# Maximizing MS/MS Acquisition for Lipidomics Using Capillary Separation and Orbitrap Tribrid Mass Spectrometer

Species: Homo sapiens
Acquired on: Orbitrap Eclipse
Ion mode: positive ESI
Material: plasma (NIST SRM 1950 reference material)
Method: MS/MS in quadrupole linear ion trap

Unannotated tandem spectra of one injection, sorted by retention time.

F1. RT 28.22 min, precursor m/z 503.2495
337.0300/100, 419.0970/81, 421.1720/62, 299.0540/61, 419.4741/25, 415.0190/24, 149.1000/24, 255.0120/21, 338.9671/19, 167.0761/15, 268.8311/11, 437.1200/11, 485.3090/11, 280.9300/10, 120.9500/10, 90.9440/10, 344.7640/9, 359.0480/8, 89.0350/8, 73.0510/8, 352.8321/8, 165.1920/7, 345.1241/6, 239.0311/6, 88.0980/6, 270.9400/6, 446.3641/6, 409.3481/6

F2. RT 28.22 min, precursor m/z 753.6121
184.0700/100, 185.0511/28, 186.0741/11, 570.6060/9, 86.0861/4, 363.3020/2

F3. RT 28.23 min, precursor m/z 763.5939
184.0401/100, 185.0190/30, 186.0910/17, 286.2851/3

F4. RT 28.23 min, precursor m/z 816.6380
184.0410/100, 185.0661/24, 757.5731/14, 186.0300/10, 633.5190/10, 86.0630/7, 146.9451/4

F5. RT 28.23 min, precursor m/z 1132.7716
264.2320/100, 262.2120/47, 628.6590/36, 610.5350/20, 686.4291/4, 262.8860/4, 703.9420/3, 91.0060/3, 205.1090/3, 611.0640/3, 860.8100/3, 725.6090/3, 247.0070/2, 717.5860/2, 366.2500/2, 598.7410/2

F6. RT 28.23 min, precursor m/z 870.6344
811.5850/100, 687.6030/81, 665.7320/23, 184.0671/21, 147.0170/20, 86.0280/14, 95.0321/8, 97.1251/6, 83.0660/5, 118.0850/5, 811.1400/5, 109.0910/4, 502.4070/3, 81.0300/2, 149.1631/2, 812.2111/2

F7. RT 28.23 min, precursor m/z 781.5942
598.5681/100, 184.0681/99, 722.5380/59, 146.9700/36, 576.5590/24, 86.0250/18, 185.0860/12, 597.5110/11, 575.5560/4, 721.5760/3, 466.2910/3, 147.9820/3, 87.0950/3, 124.9560/2, 71.0190/2, 465.1341/2

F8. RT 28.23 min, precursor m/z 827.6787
184.0941/100, 646.5380/38, 770.5031/9, 86.0830/8, 185.0450/7, 146.8620/6, 645.5751/5, 185.8940/3, 125.1290/2

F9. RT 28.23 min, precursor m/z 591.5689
299.2360/100, 332.3101/97, 556.5770/78, 535.4570/10, 121.1350/8, 80.9821/5, 195.0550/5, 332.7480/5, 97.0310/5, 83.1080/4, 123.1231/4, 258.2491/4, 243.2040/4, 69.0440/4, 225.1770/4, 479.3631/4, 135.1220/3, 478.9630/3, 108.9820/3, 71.0200/3, 111.1521/3, 89.0411/3, 298.8460/2, 557.2730/2, 334.1451/2, 333.2430/2, 85.0630/2

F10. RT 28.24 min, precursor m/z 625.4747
569.5060/100, 513.4110/83, 239.0440/46, 339.3370/36, 225.0491/34, 221.1140/28, 295.0601/26, 240.0520/25, 226.0880/22, 299.0770/19, 300.1340/19, 296.1601/18, 149.0110/16, 222.1300/15, 370.0260/14, 94.9681/12, 457.2080/11, 81.0171/10, 83.0860/10, 121.1080/9, 93.0960/9, 97.0690/9, 166.9321/9, 109.0321/8, 269.2130/8, 135.1030/8, 369.1150/7, 313.1930/7

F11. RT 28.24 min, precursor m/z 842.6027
783.5911/100, 659.6381/42, 184.0660/34, 146.9010/20, 86.0441/10, 185.0981/7, 307.2870/5, 637.6710/5, 186.1391/3, 97.0690/3, 70.9321/3, 307.6701/2, 95.1191/2

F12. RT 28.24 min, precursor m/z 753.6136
361.3271/100, 184.0721/65, 392.3380/52, 203.2231/16, 307.3630/9, 119.1261/9, 269.2501/8, 91.0841/8, 129.0970/8, 93.1111/8, 121.1510/7, 105.0940/7, 147.1021/7, 67.0591/6, 79.0741/5, 135.1361/5, 131.1411/5, 171.1360/5, 611.6080/5, 109.1320/5, 157.0750/4, 117.0630/4, 175.1541/4, 185.1040/4, 123.1640/4, 161.1570/3, 68.9930/3, 145.1190/3

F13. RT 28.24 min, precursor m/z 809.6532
184.1160/100, 626.6180/18, 185.0300/13, 750.5870/10, 146.9491/7, 604.6100/6, 625.6190/3, 124.9990/2

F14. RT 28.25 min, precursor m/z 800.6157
184.0710/100, 185.0970/16, 314.3680/14, 619.4611/11, 186.0810/6, 86.0940/6, 743.5051/4, 286.2100/3, 146.9400/2

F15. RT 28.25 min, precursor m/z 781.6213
598.5541/100, 184.0381/99, 722.5621/57, 146.9301/38, 576.5850/25, 86.0891/18, 185.0300/14, 597.5051/10, 575.4450/3, 125.0050/3, 640.6680/3, 721.6270/2, 87.0660/2

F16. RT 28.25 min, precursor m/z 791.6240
184.0791/100, 315.3651/41, 314.3380/21, 775.3621/13, 186.0361/12, 185.0231/12, 262.2241/9, 733.6230/8, 86.0881/5, 651.5930/5, 187.0641/3, 609.5870/3, 146.9341/2

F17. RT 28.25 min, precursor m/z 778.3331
387.3240/100, 184.0360/31, 392.2501/30, 361.2390/16, 761.3710/15, 595.5680/13, 637.5341/12, 95.0540/9, 81.0770/9, 93.0811/9, 147.0090/8, 418.3400/7, 389.4471/7, 121.0630/6, 78.9800/6, 185.0701/6, 90.9760/5, 109.0920/4, 719.4891/4, 544.8651/4, 386.2570/4, 135.1281/4, 145.1440/4, 161.1870/3, 105.1080/3, 85.0721/3, 131.0481/3, 157.0031/3

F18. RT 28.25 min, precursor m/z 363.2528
149.0031/100, 57.0100/56, 251.1440/40, 123.1610/16, 307.0721/10, 303.2480/6, 85.0870/6, 97.0200/6, 71.0650/6, 284.7991/5, 89.0420/5, 202.1771/5, 68.9650/4, 313.0681/4, 57.9781/4, 102.0720/4, 135.0370/4, 136.9721/4, 83.0831/4, 66.9530/3, 107.0320/3, 346.1440/3, 145.0511/3, 95.0521/3, 233.2160/3, 99.1090/3, 324.2340/3, 213.1291/3

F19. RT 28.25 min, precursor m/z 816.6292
184.0500/100, 185.0530/14, 758.6150/10, 186.1021/7, 634.5500/5, 124.9150/2

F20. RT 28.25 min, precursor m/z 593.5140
575.4910/100, 311.3070/56, 339.3101/52, 109.0850/15, 83.0650/14, 95.0161/12, 121.0200/12, 558.5510/12, 237.1270/10, 501.6031/10, 123.1421/9, 137.0360/9, 67.0270/8, 149.1290/8, 265.2030/8, 576.0070/8, 135.0580/6, 219.1550/6, 333.1980/6, 300.0740/5, 165.0891/4, 139.0631/4, 107.1040/4, 70.9721/4, 69.0540/4, 334.3430/3, 557.5430/3, 301.3710/3

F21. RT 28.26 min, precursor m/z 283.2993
142.0941/100, 88.0360/40, 54.9491/11

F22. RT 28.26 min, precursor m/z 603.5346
81.0590/100, 109.1060/70, 83.1111/55, 66.9940/55, 71.0670/52, 97.1090/52, 85.0920/44, 69.0941/43, 123.0991/40, 263.2680/36, 111.1490/31, 265.1660/30, 93.0861/29, 135.1370/28, 121.0280/24, 137.0771/24, 264.2300/22, 267.2950/19, 163.1311/19, 133.1120/18, 79.0500/15, 107.0540/14, 119.0650/13, 175.2070/13, 151.0031/12, 236.2811/11, 161.1600/10, 90.9871/10

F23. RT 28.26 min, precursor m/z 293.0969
123.0370/100, 101.0421/95, 149.0070/44, 197.0811/16, 56.9820/13, 58.9601/13, 95.0901/8, 275.2260/8, 209.0211/8, 251.0740/8, 237.0700/7, 85.0930/7, 70.9921/6, 69.0340/6, 233.1521/6, 181.1801/6, 177.1071/5, 265.2631/5, 163.1230/5, 161.1311/5, 151.1000/5, 135.0820/5, 125.0771/4, 105.0591/4, 97.1330/4, 66.9990/4, 207.2230/3, 202.0730/3

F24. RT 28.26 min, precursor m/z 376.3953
147.0631/100, 161.0081/77, 341.3391/49, 95.0991/45, 266.2400/42, 109.1430/33, 148.9850/31, 121.0810/30, 163.0971/30, 80.9830/29, 71.0010/29, 132.9850/27, 100.0531/26, 57.0120/24, 123.1280/23, 243.1580/23, 189.1201/21, 358.0940/20, 99.1240/18, 257.1750/17, 83.0220/17, 159.1471/17, 111.1390/15, 171.2150/15, 268.2310/14, 240.2131/14, 141.9930/12, 201.1821/12

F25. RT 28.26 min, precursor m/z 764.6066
184.1300/100, 185.0101/30, 186.0260/14, 86.0370/4, 102.1130/3

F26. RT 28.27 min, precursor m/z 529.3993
184.0450/100, 104.0331/75, 511.4360/22, 102.1290/5, 346.3260/5

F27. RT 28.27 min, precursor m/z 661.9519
537.9000/100, 453.7850/67, 619.7800/60, 510.9510/58, 339.2480/55, 495.8660/52, 340.3290/49, 468.8210/43, 383.7440/21, 412.0391/20, 577.9291/17, 620.2170/14, 525.0510/13, 467.8250/13, 81.0210/11, 362.2530/11, 355.8260/11, 398.6500/11, 426.9320/9, 483.1190/9, 398.9711/8, 425.7950/8, 270.2131/7, 482.6530/7, 626.4690/7, 382.7560/7, 426.0960/7, 524.6721/6

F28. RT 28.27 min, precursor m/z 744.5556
184.0910/100, 604.6591/15, 185.0930/12, 621.5220/3

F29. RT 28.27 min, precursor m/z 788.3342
183.9580/100, 88.0100/15, 328.3630/7, 524.4080/5, 104.9560/4, 605.6440/3, 506.4490/2, 504.4630/2

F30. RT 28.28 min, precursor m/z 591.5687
557.6331/100, 333.3130/67, 299.2361/55, 332.2881/55, 300.2470/51, 104.0391/10, 81.0771/8, 426.7231/8, 109.0310/6, 536.6440/6, 95.0570/5, 66.9350/5, 300.6760/5, 477.4540/5, 480.3100/5, 96.9570/5, 123.0981/5, 506.9690/4, 469.1111/4, 111.0680/4, 280.3260/4, 225.2160/4, 399.7350/4, 82.9360/3, 134.9990/3, 475.8840/3, 183.9341/3, 431.7360/3

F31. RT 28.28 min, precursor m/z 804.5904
621.5410/100, 184.0641/94, 745.4960/36, 551.4260/21, 146.9530/19, 607.4351/17, 86.0871/16, 495.2930/15, 361.2840/13, 599.5430/9, 663.5100/8, 185.0130/8, 444.2720/7, 313.3190/5, 81.0310/4, 186.1340/3, 489.2111/3, 95.0691/3, 119.0760/3, 203.1060/3, 104.0560/2, 70.9830/2, 142.0100/2, 109.1090/2, 93.0210/2

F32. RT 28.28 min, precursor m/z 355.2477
284.9531/100, 73.0281/74, 91.0201/62, 249.1750/29, 56.9181/26, 268.9380/18, 267.1540/14, 277.3111/8, 221.1480/8, 148.9531/7, 83.0660/6, 84.9880/6, 165.0180/5, 95.0780/5, 81.0500/5, 109.1370/5, 193.0381/5, 71.0510/4, 133.0550/4, 146.9951/4, 174.9491/4, 127.1491/4, 88.0750/3, 295.1170/3, 137.0721/3, 197.1791/3, 163.1511/3, 97.0181/3

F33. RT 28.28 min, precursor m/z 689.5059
577.5040/100, 633.5540/88, 184.0231/79, 521.3331/61, 443.3000/13, 465.2550/11, 387.1490/7, 85.9770/4, 521.8511/4, 576.9910/2

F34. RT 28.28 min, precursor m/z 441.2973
98.9520/100, 352.1620/47, 385.1931/18, 159.0081/16, 381.2411/15, 327.9400/10, 181.0810/9, 329.1210/7, 265.3000/7, 57.0220/6, 111.0031/6, 95.1221/6, 101.0730/6, 199.0620/5, 315.2231/5, 69.0391/4, 81.0300/4, 123.0410/4, 120.9911/4, 384.1331/4, 83.0850/3, 70.9381/3, 137.1521/3, 152.9690/3, 119.1570/3, 138.9360/3, 102.1371/3, 85.0670/3

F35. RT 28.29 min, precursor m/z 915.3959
142.0921/100, 88.0210/16, 184.0341/14, 283.1510/11, 771.6661/9, 428.8890/8, 830.8420/8, 561.0060/7, 834.8610/7, 525.3490/7, 829.3780/7, 507.4480/7, 550.9230/6, 104.1100/6, 647.4900/6, 830.4940/6, 861.5140/5, 528.5480/5, 524.3870/5, 812.3490/5, 545.6840/5, 718.8170/5, 512.2470/5, 282.7920/5, 453.2220/5, 611.6480/4, 403.0811/4, 652.9380/4

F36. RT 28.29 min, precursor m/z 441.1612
99.0061/100, 351.9871/31, 385.2020/23, 159.0070/15, 381.4041/14, 110.9461/9, 180.9970/8, 328.9730/8, 265.2641/7, 328.0970/6, 83.0310/5, 95.0541/5, 315.2830/5, 85.0970/5, 356.7570/5, 384.1220/4, 56.9490/4, 149.0891/4, 152.9830/4, 370.9560/4, 341.1611/3, 381.0180/3, 329.3760/3, 203.0520/3, 108.9871/3, 97.0900/2, 102.1150/2, 162.9541/2

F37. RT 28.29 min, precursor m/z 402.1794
98.9830/100, 224.9700/52, 296.1140/48, 226.0490/40, 240.0320/34, 239.0420/30, 100.0790/27, 222.0361/27, 299.9601/23, 171.1091/21, 221.1580/19, 148.9720/12, 314.2440/11, 167.0400/11, 128.8880/10, 294.9890/10, 73.0080/10, 227.0371/10, 298.8491/9, 91.0080/8, 227.9930/8, 185.0941/6, 167.9591/6, 313.8890/6, 156.9871/6, 54.9590/5, 149.9401/5, 385.3491/5

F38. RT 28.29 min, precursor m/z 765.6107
184.0450/100, 185.0480/40, 186.0421/28, 86.0660/4, 187.0400/3

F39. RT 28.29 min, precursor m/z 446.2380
99.0061/100, 360.0010/48, 91.0531/20, 204.0830/18, 358.9370/16, 203.0730/16, 148.9990/8, 167.0320/8, 72.9661/7, 205.0511/7, 269.1730/7, 139.0101/6, 342.1070/4, 341.1280/4, 226.0350/4, 359.4170/4, 224.9751/3, 71.0150/3, 343.9490/3, 341.7460/3, 326.0161/3, 185.0711/3, 357.0670/3, 428.2361/3, 209.0320/3, 167.9280/3, 81.0351/3, 300.3740/2

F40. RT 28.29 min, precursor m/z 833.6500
650.5840/100, 184.0520/55, 774.5380/39, 147.0130/16, 86.1190/14, 185.0760/7, 649.5751/7, 628.5950/6, 341.3680/3, 651.2731/2

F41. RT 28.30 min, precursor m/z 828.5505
184.0260/100, 645.4990/18, 184.9980/15, 769.5181/8, 86.0060/7, 186.0470/5, 146.8480/3, 125.0040/3, 623.6121/2

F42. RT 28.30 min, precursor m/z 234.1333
217.1351/100, 173.0710/74, 155.0421/65, 111.0371/46, 129.0761/18, 44.9140/16, 54.9530/15, 101.0560/12, 82.9880/9, 93.0160/8, 199.0601/7, 58.9570/7, 57.0870/6, 122.0400/6, 216.0171/6, 147.1680/6, 97.0250/5, 70.9861/5, 188.0020/4, 205.9300/4, 164.0641/3, 119.1330/3, 160.1140/3, 116.9461/3, 68.9740/3, 95.0851/2, 133.0820/2, 182.9051/2

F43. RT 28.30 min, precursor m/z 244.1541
83.1160/100, 54.9561/79, 72.9771/27, 159.9480/25, 188.0680/10, 111.9701/9, 215.8410/7, 85.0390/6, 109.1040/5, 132.0140/5, 216.1700/5, 226.1850/5, 198.0911/4, 135.0810/3, 56.9380/3, 141.0620/3, 170.0320/3, 157.9121/3, 114.0070/3, 115.0911/3, 167.0051/3, 161.9211/3, 146.0031/2, 102.9550/2, 184.0321/2, 227.2281/2, 95.0780/2, 213.8430/2

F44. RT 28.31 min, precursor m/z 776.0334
316.3361/100, 315.3290/92, 314.2961/27, 184.0380/18, 510.9450/16, 716.0480/8, 468.8640/8, 542.9351/8, 384.8500/7, 426.7960/7, 514.7631/6, 606.1270/6, 578.8881/6, 185.0960/4, 591.8600/4, 483.8370/3, 526.9170/3, 186.0841/3, 399.7450/2, 146.9810/2

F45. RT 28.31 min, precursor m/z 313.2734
225.0640/100, 90.9331/96, 54.9531/82, 92.0561/62, 81.0760/51, 148.9651/44, 149.9810/38, 57.0230/15, 99.0950/12, 71.0800/5, 153.1611/5, 85.0420/5, 79.0161/5, 97.1080/4, 226.1920/4, 83.0871/3, 68.9711/3, 57.9740/3, 109.0610/3, 110.9670/2, 279.1400/2, 258.1410/2, 227.9610/2

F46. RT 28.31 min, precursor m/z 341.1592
99.0411/100, 73.0831/79, 91.0891/77, 324.9220/30, 54.9900/16, 56.9880/12, 70.9741/8, 81.0940/8, 69.0220/6, 85.0370/5, 74.9330/5, 97.1080/5, 269.2090/4, 142.9551/3, 225.2730/3, 112.9910/3, 109.1041/3, 66.9980/3, 123.0951/3, 57.9400/2, 271.1201/2, 107.0480/2

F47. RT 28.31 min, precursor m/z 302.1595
99.0181/100, 213.1060/13, 102.0960/9, 141.0391/7, 163.0980/4, 104.9990/3, 172.9711/3, 93.0780/3, 81.0130/3, 123.1500/3, 113.0870/3, 71.0140/3, 109.1220/3, 56.8940/2, 133.0850/2, 95.0070/2

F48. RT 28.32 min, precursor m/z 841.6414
184.0560/100, 185.1270/29, 186.1080/17, 86.0150/7, 658.7000/4, 631.4420/3, 104.0821/2

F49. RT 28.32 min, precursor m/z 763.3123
183.9370/100, 184.9340/63

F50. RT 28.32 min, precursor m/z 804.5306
621.4891/100, 184.0491/54, 745.5021/33, 146.9760/25, 361.2910/19, 86.1060/14, 551.3160/12, 444.3781/11, 599.5300/11, 495.3280/9, 607.4290/9, 203.1330/6, 313.3170/5, 95.0551/5, 184.9910/4, 622.2021/3, 119.1090/3, 93.0711/3, 80.9651/3, 97.1041/3, 346.2210/3, 663.3571/3, 478.4580/3, 489.2631/3, 133.0850/3, 171.0530/2, 135.0431/2, 105.0540/2

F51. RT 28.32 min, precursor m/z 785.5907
183.8760/100, 602.6090/6, 726.6000/3, 236.2520/3, 580.6060/3, 767.7181/3, 584.6610/3
